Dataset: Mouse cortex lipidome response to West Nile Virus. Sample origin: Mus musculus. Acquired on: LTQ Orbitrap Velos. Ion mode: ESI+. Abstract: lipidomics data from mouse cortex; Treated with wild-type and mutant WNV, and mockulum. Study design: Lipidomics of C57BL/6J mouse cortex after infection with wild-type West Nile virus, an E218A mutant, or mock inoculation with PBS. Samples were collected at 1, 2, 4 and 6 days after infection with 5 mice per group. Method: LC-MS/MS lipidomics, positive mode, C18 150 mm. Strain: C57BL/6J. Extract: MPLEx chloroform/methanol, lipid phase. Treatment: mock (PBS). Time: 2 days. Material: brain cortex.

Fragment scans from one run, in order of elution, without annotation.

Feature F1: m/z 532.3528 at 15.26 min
{"masses": [319.1088, 375.1712, 431.2338, 487.2962, 532.3536],
 "heights": [4, 100, 79, 29, 5]}

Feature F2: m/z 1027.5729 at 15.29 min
{"masses": [361.2471, 385.2027, 502.2646, 525.4194, 526.3677, 905.5059, 923.6538, 965.6012, 966.5574],
 "heights": [13, 34, 36, 9, 100, 7, 2, 5, 16]}

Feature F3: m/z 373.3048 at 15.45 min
{"masses": [111.0439, 114.9728, 187.0960, 225.7903, 233.2404, 319.8173, 344.1739],
 "heights": [77, 24, 100, 28, 27, 32, 28]}

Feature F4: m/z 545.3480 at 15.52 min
{"masses": [104.1068, 105.1098, 184.0728, 185.0764, 527.3322, 532.3378, 545.3408],
 "heights": [59, 9, 100, 17, 6, 2, 11]}

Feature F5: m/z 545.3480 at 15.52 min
{"masses": [184.0182, 185.0806, 526.2857, 527.2994],
 "heights": [28, 2, 100, 53]}

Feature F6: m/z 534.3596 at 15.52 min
{"masses": [320.1113, 321.1098, 375.1692, 376.1741, 377.1772, 432.2367, 433.2400, 488.2980, 489.3022, 534.3585],
 "heights": [4, 2, 22, 83, 97, 42, 100, 7, 46, 9]}

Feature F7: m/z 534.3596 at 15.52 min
{"masses": [432.2564, 433.1910, 488.3909, 489.2696, 489.9089],
 "heights": [10, 18, 24, 100, 4]}

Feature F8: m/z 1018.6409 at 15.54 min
{"masses": [509.2079, 531.2867, 532.3828, 626.4561, 735.3871, 776.7234, 840.5590, 930.6990, 943.5819, 973.8408, 996.0197, 999.3585],
 "heights": [2, 100, 33, 10, 13, 6, 4, 7, 8, 4, 11, 7]}

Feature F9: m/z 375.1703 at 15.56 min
{"masses": [263.0462, 319.1087, 375.1711],
 "heights": [48, 100, 54]}

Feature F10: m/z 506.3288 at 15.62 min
{"masses": [198.9796, 212.7876, 246.9619, 263.0311, 366.0374, 370.3320, 375.1644, 376.1734, 377.1771, 415.1948, 432.2367, 433.2400, 489.3024],
 "heights": [3, 3, 4, 4, 3, 3, 14, 49, 76, 4, 29, 100, 63]}

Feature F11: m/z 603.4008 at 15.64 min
{"masses": [135.1595, 265.3093, 341.3771, 402.4580, 543.2424, 544.3642, 545.4254, 546.2936, 547.3011, 556.6108, 562.2086, 567.7401, 585.4088],
 "heights": [3, 5, 2, 2, 3, 3, 100, 2, 4, 3, 2, 4, 20]}

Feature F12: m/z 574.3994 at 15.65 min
{"masses": [389.2451, 403.0100, 469.3192, 487.3671, 529.3951, 555.2484, 556.2853],
 "heights": [100, 3, 3, 7, 15, 2, 17]}

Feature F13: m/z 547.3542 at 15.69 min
{"masses": [184.0406, 185.0577, 186.1353, 292.2623, 336.2350, 450.6638, 471.9480, 473.2219, 485.2810, 486.2696, 487.2904, 488.3456, 489.4742, 505.2699, 516.5399, 526.1183, 527.3001, 529.2608, 530.3643, 531.1523, 547.3505],
 "heights": [5, 5, 5, 2, 3, 2, 3, 6, 5, 47, 42, 11, 6, 34, 5, 5, 4, 57, 100, 3, 51]}

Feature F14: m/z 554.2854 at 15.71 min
{"masses": [227.1076, 383.3256, 385.1872, 413.2553, 413.8706, 450.2040, 452.2663, 493.3453, 494.6621, 497.3432, 500.4001, 509.3430, 527.6922, 536.1849],
 "heights": [4, 4, 3, 100, 12, 2, 9, 2, 5, 3, 2, 6, 3, 2]}

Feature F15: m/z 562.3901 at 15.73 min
{"masses": [234.1576, 258.8222, 275.9208, 282.1407, 309.0816, 313.2902, 324.1265, 339.1142, 341.4052, 372.2953, 390.2398, 421.4461, 427.2538, 432.3027, 451.3497, 452.2005, 457.2083, 463.1917, 476.2550, 486.4298, 487.3050, 488.2448, 489.1832, 499.4088, 501.2292, 502.2678, 503.2608, 504.2594, 505.3437, 506.2330, 517.4426, 524.3294, 531.9882, 533.5197, 544.3557, 545.3064],
 "heights": [10, 6, 14, 10, 7, 20, 20, 9, 6, 7, 8, 11, 8, 12, 34, 65, 15, 12, 9, 7, 29, 63, 8, 11, 36, 10, 7, 31, 8, 34, 10, 14, 26, 7, 100, 17]}

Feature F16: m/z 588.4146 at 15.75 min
{"masses": [273.1237, 350.0017, 388.3550, 407.1477, 413.2982, 417.4055, 447.3760, 469.5501, 471.4394, 472.5374, 485.3344, 487.4095, 488.4384, 489.4781, 490.5191, 507.3759, 514.2161, 517.3711, 525.1360, 525.9380, 527.1707, 528.3719, 530.4013, 531.3707, 532.0875, 543.2392, 544.4509, 545.4508, 552.4295, 553.4500, 556.2087, 558.2139, 569.7052, 570.4247, 571.4872, 574.4629],
 "heights": [6, 6, 9, 7, 5, 18, 7, 8, 13, 8, 44, 6, 10, 11, 7, 19, 16, 5, 57, 10, 100, 10, 11, 8, 10, 28, 12, 20, 16, 17, 8, 6, 40, 99, 79, 8]}

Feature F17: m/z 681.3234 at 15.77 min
{"masses": [184.0877, 195.0202, 255.3118, 259.2167, 278.2945, 282.1980, 294.2845, 312.2057, 352.2942, 370.2634, 386.2760, 477.5428, 496.3653, 505.4498, 539.6235, 546.3395, 548.8975, 569.3609, 570.3340, 581.5854, 583.4097, 587.4352, 591.3950, 594.3830, 599.2915, 605.5947, 618.5814, 620.0576, 621.3054, 622.4959, 623.6775, 645.4580, 646.5385, 663.4365, 664.4629, 672.9669],
 "heights": [3, 100, 2, 4, 4, 7, 9, 4, 2, 2, 4, 2, 3, 4, 3, 3, 4, 4, 6, 2, 5, 3, 4, 2, 3, 13, 2, 6, 2, 3, 13, 5, 2, 24, 2, 4]}

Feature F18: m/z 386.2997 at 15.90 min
{"masses": [80.0496, 119.0625, 121.0830, 147.0303, 155.0588, 170.1578, 222.0822, 225.1631, 237.1099, 268.2451, 277.2324, 286.2868, 312.3464, 314.2571, 323.0200, 325.9948, 331.1896, 340.0854, 356.3203, 368.4410, 369.2590],
 "heights": [16, 51, 6, 31, 21, 24, 32, 100, 59, 21, 20, 54, 18, 51, 24, 13, 72, 29, 18, 90, 77]}

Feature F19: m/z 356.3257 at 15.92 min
{"masses": [125.0734, 155.0967, 175.0359, 199.1102, 227.1851, 247.1923, 265.1234, 266.2027, 267.9075, 279.2592, 280.0974, 282.1852, 284.2267, 295.3561, 300.3445, 310.3734, 311.2723, 320.2022, 337.3713, 338.2372, 339.2533],
 "heights": [4, 5, 4, 3, 5, 3, 3, 4, 3, 4, 3, 3, 3, 6, 5, 6, 9, 100, 2, 26, 28]}

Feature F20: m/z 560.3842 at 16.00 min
{"masses": [201.1698, 255.0337, 309.2192, 327.3108, 359.1559, 388.2964, 398.3676, 399.3070, 417.3500, 419.1193, 439.4594, 441.4579, 443.5278, 455.3952, 462.2812, 474.8698, 478.7617, 481.1422, 484.3143, 497.3514, 499.2819, 500.1842, 501.1161, 502.3286, 503.0469, 508.3461, 515.2697, 516.0923, 517.2241, 518.3375, 524.3569, 525.3884, 528.5454, 542.3087, 543.4238, 544.3589],
 "heights": [3, 3, 2, 2, 3, 5, 3, 5, 3, 2, 4, 7, 3, 3, 4, 3, 5, 2, 6, 88, 32, 8, 3, 100, 3, 4, 37, 6, 9, 3, 4, 15, 2, 33, 74, 2]}

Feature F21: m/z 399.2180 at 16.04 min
{"masses": [131.1097, 147.1865, 149.0808, 151.1058, 159.1671, 165.1273, 177.1517, 196.2196, 199.0147, 206.1018, 220.0375, 223.0128, 232.1615, 233.0628, 235.0884, 237.2152, 245.0053, 247.1557, 249.0960, 255.2496, 259.9771, 269.1620, 287.1333, 299.0753, 315.2387, 316.1386, 339.1668, 340.0260, 353.4209, 363.2590, 381.3816, 382.1898],
 "heights": [3, 6, 3, 8, 4, 37, 8, 7, 6, 18, 4, 7, 7, 21, 15, 2, 2, 4, 16, 5, 5, 3, 3, 49, 2, 100, 23, 2, 3, 3, 29, 28]}

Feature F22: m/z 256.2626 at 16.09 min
{"masses": [116.1225, 123.0282, 130.1323, 133.9631, 142.1255, 144.0380, 169.0035, 173.2145, 178.0163, 182.1300, 186.2124, 198.0735, 200.2101, 214.1138, 238.1200, 239.1929],
 "heights": [17, 22, 15, 4, 10, 35, 14, 21, 10, 17, 21, 14, 22, 15, 100, 22]}

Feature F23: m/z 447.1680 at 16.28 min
{"masses": [141.1737, 159.0917, 176.9976, 193.0288, 215.0776, 222.9778, 241.1182, 258.9842, 271.1827, 279.0725, 289.1227, 307.1828, 335.0828, 391.0898, 392.1689, 428.3074, 429.4024, 431.1296, 447.1617],
 "heights": [4, 2, 3, 1, 6, 10, 4, 14, 5, 15, 3, 1, 43, 59, 2, 2, 3, 1, 100]}

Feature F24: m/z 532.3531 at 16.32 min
{"masses": [391.2731, 431.2120, 486.5671, 487.2676],
 "heights": [4, 24, 10, 100]}

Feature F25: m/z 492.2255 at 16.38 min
{"masses": [195.0594, 406.9704, 429.3746, 434.2890, 447.1553, 456.4888, 457.4062, 460.2834, 463.9471, 473.5125, 474.4004, 475.4395],
 "heights": [3, 3, 4, 3, 100, 3, 3, 3, 2, 5, 20, 11]}

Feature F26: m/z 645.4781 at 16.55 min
{"masses": [246.1670, 250.0576, 280.1694, 316.2979, 317.1711, 318.2864, 332.3175, 334.1951, 340.1602, 350.3472, 459.3514, 460.4128, 475.3122, 489.4154, 503.2257, 504.3493, 505.2800, 525.2780, 526.2271, 543.2800, 545.4595, 547.4009, 554.6448, 557.4277, 560.3148, 563.1605, 584.3161, 585.5665, 586.3284, 587.4980, 596.4376, 600.7042, 602.7771, 609.0737, 627.3826, 628.4250],
 "heights": [11, 7, 21, 22, 24, 47, 20, 33, 11, 60, 64, 52, 10, 100, 28, 11, 11, 14, 9, 7, 83, 33, 8, 7, 10, 16, 26, 23, 14, 42, 11, 20, 8, 7, 37, 94]}

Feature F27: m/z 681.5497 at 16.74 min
{"masses": [172.1236, 175.0122, 184.1015, 187.0641, 194.9502, 210.2261, 212.0820, 259.1132, 261.2104, 276.3212, 277.2401, 278.2784, 282.2045, 286.1794, 294.1479, 295.3536, 308.1544, 316.0945, 328.1924, 352.3353, 353.2532, 386.2113, 434.3685, 449.3779, 469.3609, 487.3915, 496.3623, 505.4296, 525.4619, 570.6909, 581.3821, 587.5383, 605.4667, 623.4337, 637.3639, 663.2797],
 "heights": [10, 7, 7, 7, 8, 8, 8, 11, 9, 17, 26, 17, 66, 8, 100, 9, 7, 9, 10, 26, 17, 8, 7, 17, 7, 20, 8, 10, 13, 7, 12, 14, 30, 57, 7, 19]}

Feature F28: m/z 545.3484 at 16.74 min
{"masses": [104.1066, 113.9918, 184.0728, 185.0762, 251.2590, 253.2574, 318.2368, 319.9656, 347.2668, 463.9624],
 "heights": [19, 4, 100, 21, 5, 5, 9, 4, 6, 5]}

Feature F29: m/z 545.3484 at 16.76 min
{"masses": [184.1247, 185.0938, 224.1653, 227.1969, 249.8865, 285.2953, 301.1977, 318.2645, 363.2971, 376.0122, 384.3225, 389.3699, 404.2929, 415.2467, 416.3055, 436.2898, 441.2591, 447.1598, 459.5163, 460.3307, 460.9667, 468.2795, 469.2038, 475.2717, 485.3481, 487.3196, 488.2855, 499.2986, 500.4228, 505.3774, 509.6917, 513.3906, 518.2707, 519.9767, 527.3574, 528.3401],
 "heights": [24, 6, 5, 3, 7, 4, 3, 14, 3, 3, 4, 4, 3, 7, 3, 3, 11, 12, 8, 4, 3, 6, 4, 3, 37, 11, 5, 9, 20, 4, 4, 10, 4, 3, 100, 28]}

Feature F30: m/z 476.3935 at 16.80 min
{"masses": [184.0759, 198.9989, 211.9515, 340.2656, 341.2408, 380.1466, 395.2816, 413.2828, 415.2780, 420.2185, 421.2399, 431.3020, 432.0272, 433.2010, 441.2477, 449.0572, 458.2213, 459.2730, 467.0842],
 "heights": [6, 4, 2, 20, 4, 2, 3, 100, 2, 2, 3, 77, 3, 3, 3, 3, 21, 26, 2]}

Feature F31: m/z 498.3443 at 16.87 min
{"masses": [104.1069, 184.0729, 185.0765, 186.0773, 480.3342, 498.3458],
 "heights": [6, 100, 42, 30, 3, 2]}

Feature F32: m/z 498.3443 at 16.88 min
{"masses": [183.9918, 185.0050, 186.0092, 478.4348, 480.3604],
 "heights": [73, 34, 25, 4, 100]}

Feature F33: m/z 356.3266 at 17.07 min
{"masses": [95.0852, 132.0107, 206.0714, 242.7857, 283.7581, 285.0092, 286.0087, 287.0062, 340.1826, 340.2617],
 "heights": [15, 18, 31, 13, 14, 50, 100, 49, 25, 39]}

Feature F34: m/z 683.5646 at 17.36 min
{"masses": [172.0463, 184.0110, 198.0914, 210.1841, 212.0528, 228.1621, 230.0867, 243.0415, 256.1349, 263.2862, 269.1318, 277.2748, 280.1663, 282.2982, 294.1811, 295.9384, 339.7998, 354.3104, 355.3361, 386.3536, 398.3610, 399.3432, 415.5034, 444.3929, 479.4668, 489.4769, 579.5446, 580.2320, 585.6247, 589.6329, 607.5738, 620.6251, 623.8369, 625.4680, 665.4498, 666.5786],
 "heights": [18, 12, 15, 20, 14, 12, 12, 13, 15, 24, 12, 23, 77, 22, 36, 29, 27, 17, 18, 20, 11, 16, 14, 12, 14, 13, 20, 48, 21, 25, 64, 19, 16, 100, 26, 23]}

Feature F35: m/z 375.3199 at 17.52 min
{"masses": [79.0753, 93.0579, 97.0499, 107.0317, 109.0317, 111.0340, 117.0129, 125.0100, 135.0182, 142.0251, 152.0117, 152.9997, 155.0160, 170.0424, 171.0450, 172.0393, 173.0419, 188.0125, 216.0990, 217.1145, 284.2702, 330.2109],
 "heights": [3, 7, 4, 21, 6, 11, 6, 24, 42, 15, 3, 19, 18, 18, 7, 55, 8, 100, 15, 13, 3, 4]}

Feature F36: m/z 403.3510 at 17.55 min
{"masses": [122.9898, 157.0584, 230.8664, 248.1771, 283.2621, 284.2656, 322.8899, 385.2215, 397.1657],
 "heights": [7, 4, 3, 3, 29, 100, 3, 4, 4]}

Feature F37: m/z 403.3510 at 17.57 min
{"masses": [165.2096, 170.2169, 173.0427, 194.0361, 196.8613, 211.0158, 217.0059, 228.1880, 235.1869, 236.2707, 236.9717, 249.1295, 269.0665, 283.2777, 284.3018, 285.2006, 301.0180, 318.3477, 329.1315, 330.1375, 332.3502, 333.2280, 339.2236, 340.2885, 347.2945, 357.3129, 358.1821, 359.1147, 361.2123, 362.0400, 367.2294, 374.3561, 385.3596, 386.2110],
 "heights": [3, 3, 3, 8, 3, 3, 2, 2, 3, 4, 4, 13, 4, 38, 100, 7, 2, 4, 50, 5, 5, 3, 3, 27, 9, 21, 60, 15, 11, 6, 12, 4, 71, 29]}

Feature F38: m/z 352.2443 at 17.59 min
{"masses": [164.0900, 165.1805, 166.1368, 192.1243, 193.0823, 194.0953, 210.1295, 213.1852, 251.2071, 266.9756, 278.3053, 288.2128, 306.2352, 317.0302, 334.3550, 335.3575, 350.2625],
 "heights": [20, 52, 18, 4, 74, 100, 40, 6, 10, 2, 10, 5, 88, 3, 31, 28, 28]}

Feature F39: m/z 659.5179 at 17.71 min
{"masses": [184.0114, 298.2307, 318.2727, 321.3339, 354.2162, 359.4015, 361.0959, 377.3256, 413.1023, 432.3196, 459.3640, 460.2869, 474.4839, 492.3777, 517.4196, 518.5339, 519.4017, 561.4696, 574.2917, 585.3669, 596.1971, 598.2228, 599.7488, 600.3820, 601.3853, 603.3737, 613.4306, 614.6275, 615.4833, 616.2584, 621.8140, 627.5699, 632.2208, 641.3475, 642.3997, 650.6273],
 "heights": [12, 5, 5, 10, 5, 8, 5, 4, 4, 6, 7, 12, 20, 5, 5, 11, 6, 12, 20, 9, 10, 15, 14, 16, 19, 8, 5, 4, 10, 7, 14, 12, 14, 43, 100, 16]}

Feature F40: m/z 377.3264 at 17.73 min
{"masses": [93.0844, 107.1397, 109.1465, 112.0615, 125.1141, 126.1057, 127.0489, 135.0608, 136.0885, 137.0980, 142.0904, 153.1036, 154.0371, 155.0936, 156.0873, 157.1127, 166.9272, 171.0495, 172.1445, 173.1378, 174.1720, 177.0854, 188.0477, 189.0674, 190.0859, 195.1332, 217.2167, 218.2112, 233.0769, 261.1683, 265.0658, 314.2126, 332.2657, 341.3725, 359.1748, 360.4006],
 "heights": [4, 4, 3, 4, 16, 12, 3, 12, 16, 9, 9, 7, 7, 10, 8, 4, 3, 10, 15, 19, 12, 3, 25, 37, 25, 18, 10, 8, 6, 4, 4, 5, 4, 7, 100, 10]}
